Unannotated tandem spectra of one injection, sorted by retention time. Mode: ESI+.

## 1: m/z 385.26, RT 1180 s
ms2 = [(370.83,15),(368.09,25),(367.26,93),(353.24,54),(339.09,15),(327.14,39),(325.22,28),(317.15,31),(311.15,100),(309.31,16),(308.60,17),(299.21,18),(295.20,27),(255.18,51),(237.00,17),(227.02,14),(213.16,29),(197.08,16),(195.14,16),(183.07,16),(181.02,24),(165.01,19)]

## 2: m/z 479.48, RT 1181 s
ms2 = [(471.11,16),(470.27,42),(462.96,13),(462.13,36),(461.20,100),(454.91,12),(448.55,21),(447.28,24),(444.21,14),(436.96,17),(434.27,14),(421.27,30),(420.33,15),(419.28,27),(414.37,12),(411.19,21),(393.44,10),(391.40,12),(377.37,12),(361.35,10),(353.19,12),(344.19,10)]

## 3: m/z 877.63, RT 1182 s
ms2 = [(818.59,11),(817.53,100),(799.57,5),(685.58,11)]

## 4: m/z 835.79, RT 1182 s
ms2 = [(835.53,10),(825.78,9),(818.74,19),(817.44,55),(804.06,13),(798.71,12),(797.53,10),(791.62,13),(784.86,9),(776.55,42),(775.70,100),(775.05,21),(773.72,10),(767.08,12),(757.90,24),(720.83,17),(719.35,13),(704.27,11),(673.49,15),(643.53,13),(305.20,10),(304.21,13)]

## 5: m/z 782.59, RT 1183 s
ms2 = [(765.59,11),(764.42,11),(745.66,6),(736.59,8),(735.74,9),(723.50,20),(722.51,100),(705.71,6),(704.67,63),(666.78,5),(646.29,5),(632.52,8),(548.53,19),(530.37,15),(513.47,4)]

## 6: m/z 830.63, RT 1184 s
ms2 = [(812.58,64),(811.72,11),(771.72,11),(770.53,100),(752.54,25),(286.15,34)]

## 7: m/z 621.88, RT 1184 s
ms2 = [(605.42,13),(604.53,39),(603.43,100),(599.07,7),(591.07,12),(589.50,8),(586.86,7),(585.22,20),(573.32,7),(561.61,17),(560.95,9),(552.97,16),(549.20,7),(471.36,13),(453.61,17),(435.34,6),(425.11,11),(424.23,10),(377.45,8),(326.78,8),(245.11,8),(176.87,7)]

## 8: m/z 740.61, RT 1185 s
ms2 = [(681.46,22),(680.52,100),(663.57,10),(662.53,66),(548.44,36),(531.54,5),(530.49,27),(512.39,4)]

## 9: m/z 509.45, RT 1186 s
ms2 = [(501.03,23),(500.27,47),(492.08,27),(491.22,100),(490.27,19),(478.40,19),(476.67,20),(474.27,24),(473.36,24),(466.48,21),(465.25,21),(451.09,25),(450.33,30),(449.32,47),(442.23,22),(440.89,20),(434.51,25),(432.55,23),(421.36,30),(392.93,21),(365.28,18),(356.03,21)]

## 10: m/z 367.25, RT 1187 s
ms2 = [(353.05,18),(349.33,65),(348.50,36),(339.16,11),(335.09,74),(324.29,8),(321.20,32),(309.17,100),(308.07,12),(307.13,60),(305.20,14),(304.08,13),(293.18,21),(292.30,9),(279.26,22),(277.16,14),(265.22,9),(250.61,13),(249.08,11),(237.16,25),(223.11,9),(209.19,21)]

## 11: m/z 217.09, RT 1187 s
ms2 = [(217.00,21),(203.05,16),(199.06,64),(189.02,10),(185.09,100),(184.48,12),(175.18,10),(171.08,11),(155.05,6),(147.04,7),(132.98,8),(104.87,6),(91.01,4),(80.73,12)]

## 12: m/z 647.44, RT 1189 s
ms2 = [(647.47,100),(638.33,17),(632.68,13),(630.31,15),(629.21,62),(617.58,7),(616.32,6),(615.47,16),(601.02,8),(587.54,7),(586.52,8),(543.61,7),(530.11,7),(526.12,8),(523.38,20),(511.23,10),(510.31,47),(509.24,11),(483.12,11),(469.49,10),(468.34,32),(360.22,13)]

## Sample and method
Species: Actaea racemosa
MS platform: LTQ XL
Material: commercial supplement
Dataset: Analysis of botanicals and botanical supplements by LC-MS/MS-based molecular networking: approaches for annotating plant metabolites and authentication
